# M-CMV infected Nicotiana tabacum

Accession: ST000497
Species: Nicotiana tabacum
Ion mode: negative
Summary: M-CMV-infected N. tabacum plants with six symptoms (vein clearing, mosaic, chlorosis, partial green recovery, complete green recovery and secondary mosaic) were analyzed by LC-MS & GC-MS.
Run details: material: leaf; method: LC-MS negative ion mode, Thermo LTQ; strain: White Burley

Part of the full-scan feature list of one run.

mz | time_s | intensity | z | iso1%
242.1 | 190 | 3.9e5 | 1 | 19
486.8 | 190 | 6.0e4 | 1 | 25
488.8 | 190 | 3.3e4 | 1 | 18
484.9 | 190 | 3.0e4 | - | -
779.8 | 190 | 1.4e4 | 1 | 30
287.8 | 190 | 6.4e3 | 1 | 24
509.1 | 190 | 6.0e3 | 1 | 26
328.0 | 190 | 5.5e3 | 1 | 35
289.9 | 190 | 5.2e3 | 1 | 19
507.1 | 190 | 4.7e3 | 1 | 31
244.0 | 191 | 3.5e5 | 1 | 11
486.1 | 191 | 1.6e4 | - | -
777.8 | 191 | 1.3e4 | 1 | 41
484.2 | 191 | 6.1e3 | - | -
716.4 | 191 | 5.8e3 | 1 | 46
326.0 | 191 | 5.4e3 | - | -
725.4 | 192 | 6.3e3 | 1 | 31
839.4 | 192 | 5.4e3 | 1 | 61
698.3 | 194 | 5.1e4 | 1 | 38
535.2 | 195 | 3.7e4 | 1 | 31
598.2 | 195 | 1.1e4 | 1 | 31
571.1 | 195 | 6.0e3 | 1 | 27
381.2 | 196 | 6.1e3 | 1 | 26
837.4 | 200 | 1.1e4 | 1 | 53
803.1 | 200 | 8.8e3 | 1 | 48
821.3 | 201 | 1.2e4 | 1 | 46
417.2 | 202 | 7.1e3 | 1 | 23
147.0 | 205 | 4.8e3 | - | -
449.3 | 207 | 4.8e4 | 1 | 22
151.1 | 207 | 9.4e3 | - | -
837.3 | 207 | 1.2e4 | 1 | 40
411.0 | 208 | 9.9e3 | 1 | 26
454.8 | 208 | 6.2e3 | 1 | 31
186.0 | 210 | 1.3e4 | - | -
299.2 | 212 | 4.8e3 | 1 | 24
88.3 | 213 | 5.1e3 | - | -
146.0 | 214 | 5.9e3 | - | -
169.1 | 215 | 8.8e3 | - | -
431.4 | 215 | 5.8e3 | 1 | 25
835.4 | 217 | 5.3e3 | 1 | 26
